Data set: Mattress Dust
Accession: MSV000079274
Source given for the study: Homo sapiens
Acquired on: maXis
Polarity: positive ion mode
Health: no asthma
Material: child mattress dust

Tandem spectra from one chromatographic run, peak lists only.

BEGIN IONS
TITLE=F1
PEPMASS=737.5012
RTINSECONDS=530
133.0839 2
737.5007 100
END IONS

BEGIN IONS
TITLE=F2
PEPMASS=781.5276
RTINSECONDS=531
133.0873 4
781.5280 100
END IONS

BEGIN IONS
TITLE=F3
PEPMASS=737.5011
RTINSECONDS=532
177.1098 4
305.2468 5
629.0805 7
629.4100 7
737.5014 100
END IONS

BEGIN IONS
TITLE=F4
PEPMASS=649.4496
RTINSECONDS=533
133.0853 1
261.2202 1
305.2471 1
649.4500 100
END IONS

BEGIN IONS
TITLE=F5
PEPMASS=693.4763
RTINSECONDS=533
133.0867 3
177.1091 3
305.2480 2
693.4750 100
END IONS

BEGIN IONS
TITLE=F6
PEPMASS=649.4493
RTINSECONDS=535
133.0856 3
165.0906 3
261.2212 4
262.2208 2
305.2477 3
649.4496 100
END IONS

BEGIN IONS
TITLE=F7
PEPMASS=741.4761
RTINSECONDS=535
738.5037 4
739.5130 4
741.4738 100
END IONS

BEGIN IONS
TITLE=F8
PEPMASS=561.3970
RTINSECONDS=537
133.0863 1
165.0893 1
261.2224 1
305.2464 1
543.3881 1
561.3964 100
END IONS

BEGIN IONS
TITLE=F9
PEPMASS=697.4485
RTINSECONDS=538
371.1599 4
694.4781 3
695.4680 3
697.4482 100
END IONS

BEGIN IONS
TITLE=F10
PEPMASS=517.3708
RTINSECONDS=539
121.0679 1
133.0854 1
262.2281 1
305.2472 1
517.3707 100
END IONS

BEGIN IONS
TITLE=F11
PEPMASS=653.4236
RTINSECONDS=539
650.4542 2
651.4108 6
651.9147 2
653.4229 100
END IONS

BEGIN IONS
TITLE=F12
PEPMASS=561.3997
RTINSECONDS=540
121.0651 8
133.0862 12
209.1169 7
261.2195 7
305.2463 11
561.3959 100
END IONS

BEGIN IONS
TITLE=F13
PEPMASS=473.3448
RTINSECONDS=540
473.3446 100
END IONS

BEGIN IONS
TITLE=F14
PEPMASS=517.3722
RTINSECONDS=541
147.0803 8
165.0900 8
261.2196 8
305.2455 13
517.3696 100
END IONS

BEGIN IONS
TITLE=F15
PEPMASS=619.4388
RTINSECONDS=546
619.4391 100
END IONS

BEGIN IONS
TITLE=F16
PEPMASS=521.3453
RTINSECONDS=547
171.0629 2
243.1209 2
381.1914 3
421.2204 5
519.3314 14
519.8334 5
521.3456 100
END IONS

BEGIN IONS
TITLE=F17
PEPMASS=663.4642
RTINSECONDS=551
663.4644 100
END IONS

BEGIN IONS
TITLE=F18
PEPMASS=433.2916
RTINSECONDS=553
293.1342 5
333.1669 2
431.2839 3
431.7826 5
433.2923 100
END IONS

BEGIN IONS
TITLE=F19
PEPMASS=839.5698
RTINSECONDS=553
385.1815 4
839.5701 100
END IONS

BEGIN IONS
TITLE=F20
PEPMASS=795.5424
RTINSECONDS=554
795.5428 100
END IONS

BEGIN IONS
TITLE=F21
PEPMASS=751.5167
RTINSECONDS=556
133.0833 2
385.1808 2
751.5162 100
END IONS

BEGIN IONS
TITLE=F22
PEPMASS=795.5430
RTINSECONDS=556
795.5457 100
END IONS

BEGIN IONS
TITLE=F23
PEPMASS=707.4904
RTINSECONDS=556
133.0854 4
707.4908 100
END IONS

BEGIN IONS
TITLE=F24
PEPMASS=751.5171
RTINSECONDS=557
385.1777 3
751.5168 100
END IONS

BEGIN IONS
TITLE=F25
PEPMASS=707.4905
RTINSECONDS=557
184.0719 1
707.4907 100
END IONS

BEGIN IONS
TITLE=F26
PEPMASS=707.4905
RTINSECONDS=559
177.1116 1
184.0730 2
707.4908 100
END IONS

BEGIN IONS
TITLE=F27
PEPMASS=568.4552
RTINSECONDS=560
215.1279 96
216.1283 10
311.2941 100
312.2966 14
368.3522 17
369.3524 6
565.3732 4
566.3704 3
568.4543 7
END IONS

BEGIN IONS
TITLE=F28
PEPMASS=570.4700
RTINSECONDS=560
125.0936 3
215.1268 100
216.1305 13
311.2927 86
312.2962 22
313.2977 5
368.3502 9
568.4203 4
570.4697 38
END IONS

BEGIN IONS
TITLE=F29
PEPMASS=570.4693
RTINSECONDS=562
133.0857 11
177.1115 7
215.1267 82
216.1291 14
311.2929 100
312.2943 23
368.3504 8
568.4170 20
570.4712 42
END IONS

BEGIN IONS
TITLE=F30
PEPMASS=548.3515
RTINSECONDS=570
144.0766 5
155.0668 10
243.1225 5
548.3527 100
END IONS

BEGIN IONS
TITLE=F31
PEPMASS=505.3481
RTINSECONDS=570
111.0447 5
127.0360 9
156.0733 10
171.0645 8
199.0950 9
215.0890 7
449.2811 10
505.3486 100
END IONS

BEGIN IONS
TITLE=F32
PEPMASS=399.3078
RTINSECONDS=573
311.2930 13
312.2941 3
399.3076 100
END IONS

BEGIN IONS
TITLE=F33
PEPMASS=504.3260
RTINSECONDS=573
133.0856 6
156.0780 4
177.1127 7
377.2157 4
419.2281 5
504.3259 100
END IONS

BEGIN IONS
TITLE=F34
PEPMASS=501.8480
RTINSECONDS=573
133.0870 98
144.0766 78
177.1159 100
377.2109 100
END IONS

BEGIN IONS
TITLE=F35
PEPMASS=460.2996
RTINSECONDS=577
311.3028 13
460.2998 100
END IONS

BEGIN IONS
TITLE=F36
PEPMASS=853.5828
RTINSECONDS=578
853.5847 100
END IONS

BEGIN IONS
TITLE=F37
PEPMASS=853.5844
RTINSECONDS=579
853.5840 100
END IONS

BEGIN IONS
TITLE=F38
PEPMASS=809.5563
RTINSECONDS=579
427.2057 3
809.5582 100
END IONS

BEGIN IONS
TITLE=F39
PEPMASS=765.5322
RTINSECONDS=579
133.0864 4
427.2077 5
765.5314 100
END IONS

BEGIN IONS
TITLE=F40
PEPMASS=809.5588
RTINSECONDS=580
427.2089 5
809.5596 100
END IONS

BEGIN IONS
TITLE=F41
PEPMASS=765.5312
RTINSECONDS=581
129.0906 3
427.2132 2
765.5311 100
END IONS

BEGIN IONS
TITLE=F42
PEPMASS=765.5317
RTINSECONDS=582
765.5330 100
END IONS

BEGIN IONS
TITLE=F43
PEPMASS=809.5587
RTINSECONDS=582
427.2126 4
428.2119 2
809.5591 100
END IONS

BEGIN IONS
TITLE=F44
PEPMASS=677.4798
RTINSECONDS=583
147.1009 3
677.4791 100
END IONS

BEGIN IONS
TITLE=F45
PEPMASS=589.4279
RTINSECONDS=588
411.3620 6
412.3641 2
589.4288 100
END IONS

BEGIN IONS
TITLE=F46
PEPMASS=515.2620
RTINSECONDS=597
142.9381 9
395.3102 6
396.3171 2
435.3035 3
512.3362 2
515.2610 100
END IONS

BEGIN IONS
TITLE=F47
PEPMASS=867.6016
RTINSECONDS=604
867.6006 100
END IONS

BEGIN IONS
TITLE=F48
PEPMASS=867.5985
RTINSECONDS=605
864.5869 3
867.5990 100
END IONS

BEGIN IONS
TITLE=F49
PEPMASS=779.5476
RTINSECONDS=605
779.4172 9
779.5484 100
END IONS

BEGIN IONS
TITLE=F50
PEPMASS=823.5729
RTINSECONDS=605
820.5588 3
823.5752 100
END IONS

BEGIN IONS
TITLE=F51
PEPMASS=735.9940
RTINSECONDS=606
133.0859 89
144.0769 100
166.0873 94
333.1853 95
733.8076 81
END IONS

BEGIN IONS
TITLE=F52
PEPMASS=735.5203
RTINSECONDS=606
133.0862 4
177.1111 4
184.0699 4
735.5221 100
END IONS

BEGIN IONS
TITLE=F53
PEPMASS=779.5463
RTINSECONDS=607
779.4160 30
779.5471 100
END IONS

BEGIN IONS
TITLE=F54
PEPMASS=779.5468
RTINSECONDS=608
177.1104 1
694.9542 2
776.5385 1
777.5204 2
779.5468 100
END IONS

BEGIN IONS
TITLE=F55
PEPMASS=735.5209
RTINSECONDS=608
133.0844 3
184.0729 4
732.5042 5
735.5202 100
END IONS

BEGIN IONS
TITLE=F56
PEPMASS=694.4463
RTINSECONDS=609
133.0842 4
177.1107 4
571.4131 5
691.3645 43
691.4948 100
692.3682 28
692.4996 60
694.4467 82
END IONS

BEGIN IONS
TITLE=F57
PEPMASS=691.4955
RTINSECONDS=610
166.0921 2
177.1118 4
188.1032 3
571.4096 2
622.3876 2
691.4961 100
END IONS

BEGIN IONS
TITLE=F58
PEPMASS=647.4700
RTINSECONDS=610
647.3402 6
647.4714 100
END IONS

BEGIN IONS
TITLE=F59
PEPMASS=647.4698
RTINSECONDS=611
133.0860 3
177.1123 1
377.2194 2
647.4698 100
END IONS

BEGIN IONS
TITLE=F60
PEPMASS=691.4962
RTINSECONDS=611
133.0871 2
691.4957 100
END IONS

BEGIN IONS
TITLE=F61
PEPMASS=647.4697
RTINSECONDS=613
133.0842 3
144.0789 3
166.0904 2
177.1115 5
333.1842 2
647.4698 100
END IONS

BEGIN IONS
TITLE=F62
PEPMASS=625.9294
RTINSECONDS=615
133.0883 42
144.0764 41
177.1119 41
255.2324 27
283.2622 100
307.2615 27
421.2344 30
END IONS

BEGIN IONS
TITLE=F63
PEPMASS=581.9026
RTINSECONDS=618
133.0857 100
144.0730 68
166.0898 32
177.1122 56
283.2617 41
333.1903 36
377.2125 33
END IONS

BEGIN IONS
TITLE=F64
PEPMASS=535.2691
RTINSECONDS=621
144.0752 2
177.1097 2
447.2224 2
463.2821 3
476.2552 5
493.3257 2
497.2740 4
507.2739 3
508.2826 2
535.2700 100
END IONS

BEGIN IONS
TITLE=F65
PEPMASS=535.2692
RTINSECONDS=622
133.0867 5
144.0782 4
251.0471 5
363.1711 7
419.2299 4
441.2169 9
463.2825 4
476.2525 5
497.2776 35
535.2700 100
END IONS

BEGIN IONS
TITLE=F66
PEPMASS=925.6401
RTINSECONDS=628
133.0852 5
677.9779 5
921.6786 6
922.0084 92
923.0117 33
924.0092 8
925.6417 100
END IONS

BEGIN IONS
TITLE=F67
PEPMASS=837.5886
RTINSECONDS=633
837.5903 100
END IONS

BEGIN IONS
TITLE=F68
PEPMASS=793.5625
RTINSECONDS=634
793.5632 100
END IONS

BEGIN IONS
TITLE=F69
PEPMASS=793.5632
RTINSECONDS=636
133.0867 4
793.5652 100
END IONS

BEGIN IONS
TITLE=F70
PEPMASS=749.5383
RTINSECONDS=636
608.4882 2
749.5394 100
END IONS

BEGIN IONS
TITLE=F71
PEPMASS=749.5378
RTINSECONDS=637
184.0714 2
749.5368 100
END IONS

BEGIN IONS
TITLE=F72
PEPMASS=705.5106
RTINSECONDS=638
133.0843 2
184.0714 2
705.5118 100
END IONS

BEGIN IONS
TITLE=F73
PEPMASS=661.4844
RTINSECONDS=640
661.4847 100
END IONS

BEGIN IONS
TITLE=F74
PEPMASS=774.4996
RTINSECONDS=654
133.0852 10
144.0760 6
177.1110 6
184.0717 5
774.4987 100
END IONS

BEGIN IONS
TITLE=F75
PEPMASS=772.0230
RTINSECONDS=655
144.0743 68
177.1115 100
184.0734 67
END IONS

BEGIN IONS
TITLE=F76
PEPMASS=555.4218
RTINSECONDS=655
254.2438 5
255.2335 10
555.4216 100
END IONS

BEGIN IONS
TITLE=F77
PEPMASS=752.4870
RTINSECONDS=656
133.0845 8
144.0771 9
177.1121 6
188.0990 5
210.1136 7
377.2126 6
752.4886 100
END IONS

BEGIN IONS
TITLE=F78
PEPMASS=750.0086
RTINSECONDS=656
133.0861 100
144.0749 85
166.0859 82
177.1123 79
188.1025 72
END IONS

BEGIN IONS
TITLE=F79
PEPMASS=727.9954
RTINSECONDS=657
133.0850 100
144.0753 95
177.1109 85
311.2893 65
333.1869 73
377.2084 61
421.2401 63
END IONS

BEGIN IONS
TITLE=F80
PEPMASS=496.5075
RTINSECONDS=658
283.2635 13
284.2704 6
311.2936 100
312.2950 18
496.5094 32
END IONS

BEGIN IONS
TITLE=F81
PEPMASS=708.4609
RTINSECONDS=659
133.0869 5
144.0764 4
166.0889 5
177.1142 3
221.1335 3
309.2748 3
323.2564 4
377.2106 5
708.4619 100
END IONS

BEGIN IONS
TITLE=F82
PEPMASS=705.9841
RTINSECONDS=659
133.0851 88
144.0769 100
177.1114 59
188.1000 36
289.1611 32
309.2758 38
377.2158 41
701.3932 29
703.4922 66
END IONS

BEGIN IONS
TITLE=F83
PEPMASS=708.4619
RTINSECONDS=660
133.0858 4
166.0884 4
177.1120 3
188.0994 3
232.1272 2
421.2373 2
708.4631 100
END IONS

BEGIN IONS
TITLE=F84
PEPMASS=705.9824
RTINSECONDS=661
133.0879 53
144.0773 44
166.0882 42
177.1122 23
199.0920 27
377.2130 31
703.4986 100
END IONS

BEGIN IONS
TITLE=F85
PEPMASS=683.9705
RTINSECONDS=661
133.0859 66
144.0770 100
177.1122 80
311.2948 56
333.1898 52
595.3297 40
END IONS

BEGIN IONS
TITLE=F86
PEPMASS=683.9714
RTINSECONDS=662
133.0846 100
144.0747 50
166.0896 95
177.1123 89
188.1013 70
377.2158 51
421.2354 50
END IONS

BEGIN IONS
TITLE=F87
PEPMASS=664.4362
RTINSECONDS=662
144.0752 4
177.1107 4
188.1012 3
377.2098 3
664.4360 100
END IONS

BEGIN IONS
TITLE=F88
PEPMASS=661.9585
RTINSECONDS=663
133.0847 52
144.0762 44
166.0902 26
177.1120 26
188.1021 18
232.1288 24
333.1881 25
377.2105 20
471.3243 17
659.4675 100
END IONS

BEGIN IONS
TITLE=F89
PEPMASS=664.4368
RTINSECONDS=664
133.0865 3
144.0770 2
177.1125 3
188.1010 2
297.2761 2
661.4835 2
664.4371 100
END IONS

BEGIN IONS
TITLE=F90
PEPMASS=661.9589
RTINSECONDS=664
133.0863 59
144.0778 76
166.0876 32
177.1108 61
377.2155 32
613.3350 25
657.3663 32
659.4705 100
END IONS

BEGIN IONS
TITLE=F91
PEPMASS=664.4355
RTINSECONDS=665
144.0775 7
177.1124 5
664.4362 100
END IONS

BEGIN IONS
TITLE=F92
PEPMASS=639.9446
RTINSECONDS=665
133.0858 100
144.0763 73
166.0891 54
177.1114 95
331.1697 32
377.2093 62
421.2419 44
613.3342 32
END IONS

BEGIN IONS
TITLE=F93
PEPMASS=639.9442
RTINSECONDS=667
133.0847 100
144.0768 35
166.0893 46
177.1106 55
188.0998 32
333.1872 37
377.2146 49
END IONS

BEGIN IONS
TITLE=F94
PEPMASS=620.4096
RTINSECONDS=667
134.0899 3
144.0769 6
166.0868 4
177.1126 5
377.2125 3
613.3386 2
620.4092 100
END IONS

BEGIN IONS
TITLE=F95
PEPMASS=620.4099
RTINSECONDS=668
133.0841 6
144.0755 3
166.0893 2
177.1106 6
377.2149 2
620.4103 100
END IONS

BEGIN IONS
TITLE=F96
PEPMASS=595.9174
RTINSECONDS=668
133.0854 54
144.0751 100
177.1118 55
333.1891 41
377.2132 28
END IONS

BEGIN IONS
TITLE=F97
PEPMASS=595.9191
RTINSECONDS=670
133.0853 81
144.0771 46
166.0896 43
177.1124 100
188.1005 45
377.2135 35
569.3121 24
END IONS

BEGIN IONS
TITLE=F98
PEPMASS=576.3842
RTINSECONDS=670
133.0847 7
144.0770 6
177.1124 4
253.2178 11
281.2466 6
309.2795 4
574.5702 4
576.3841 100
END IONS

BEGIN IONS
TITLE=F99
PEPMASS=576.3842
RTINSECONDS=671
133.0847 3
144.0767 3
177.1104 5
188.1018 4
283.2618 3
333.1939 3
334.1917 2
377.2098 4
574.5627 5
576.3843 100
END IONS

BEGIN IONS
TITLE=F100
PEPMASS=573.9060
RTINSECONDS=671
124.0834 30
133.0868 100
166.0878 55
177.1106 59
210.1161 34
221.1372 44
377.2127 29
569.3163 34
END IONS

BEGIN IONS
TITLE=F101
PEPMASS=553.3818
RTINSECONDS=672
133.0851 21
144.0754 23
199.1673 39
227.1993 49
255.2310 78
283.2604 38
311.2946 40
551.3614 22
553.3895 100
END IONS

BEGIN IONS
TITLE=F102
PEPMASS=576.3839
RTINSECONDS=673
133.0857 4
177.1107 7
253.2178 4
283.2635 5
574.5622 10
576.3834 100
END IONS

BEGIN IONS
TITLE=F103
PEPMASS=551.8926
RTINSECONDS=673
133.0843 72
144.0789 71
166.0897 100
177.1113 95
199.1703 54
255.2312 69
283.2597 77
311.2945 47
END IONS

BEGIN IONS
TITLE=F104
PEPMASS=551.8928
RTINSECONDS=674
133.0856 100
166.0881 49
177.1112 82
221.1376 53
227.2002 74
255.2310 44
283.2612 48
311.2958 45
377.2141 65
421.2378 63
END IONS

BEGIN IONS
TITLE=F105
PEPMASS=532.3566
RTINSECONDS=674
133.0853 4
144.0745 6
177.1133 3
525.2850 3
532.3560 100
END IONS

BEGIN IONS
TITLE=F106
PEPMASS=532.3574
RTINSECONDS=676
133.0853 6
177.1112 5
377.2151 4
525.2806 4
532.3575 100
END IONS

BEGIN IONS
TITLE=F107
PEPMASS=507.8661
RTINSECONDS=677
133.0847 85
144.0749 46
166.0876 42
177.1114 100
END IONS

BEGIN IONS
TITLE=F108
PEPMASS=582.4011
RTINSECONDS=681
171.1378 6
283.2619 5
580.5266 7
582.4001 100
END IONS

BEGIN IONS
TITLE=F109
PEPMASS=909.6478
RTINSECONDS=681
909.6475 100
END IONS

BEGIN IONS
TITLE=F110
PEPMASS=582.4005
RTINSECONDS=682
171.1381 8
173.1500 4
253.2107 4
580.5262 4
582.3999 100
END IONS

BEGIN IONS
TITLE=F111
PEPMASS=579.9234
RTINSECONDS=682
173.1539 100
END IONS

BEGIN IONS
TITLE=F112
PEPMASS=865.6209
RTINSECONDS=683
863.5786 2
865.6206 100
END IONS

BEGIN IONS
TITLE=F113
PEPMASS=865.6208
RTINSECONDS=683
865.6218 100
END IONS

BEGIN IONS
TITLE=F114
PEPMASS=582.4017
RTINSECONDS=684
173.1506 4
253.2129 3
283.2614 5
582.4011 100
END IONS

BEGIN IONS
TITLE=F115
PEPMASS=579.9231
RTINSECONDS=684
173.1511 100
231.1947 83
END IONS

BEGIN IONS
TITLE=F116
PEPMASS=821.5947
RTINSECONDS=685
819.5861 2
821.5948 100
END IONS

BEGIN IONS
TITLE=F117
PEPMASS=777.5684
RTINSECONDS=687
777.5687 100
END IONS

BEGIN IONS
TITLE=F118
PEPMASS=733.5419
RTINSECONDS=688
731.5085 1
733.5421 100
END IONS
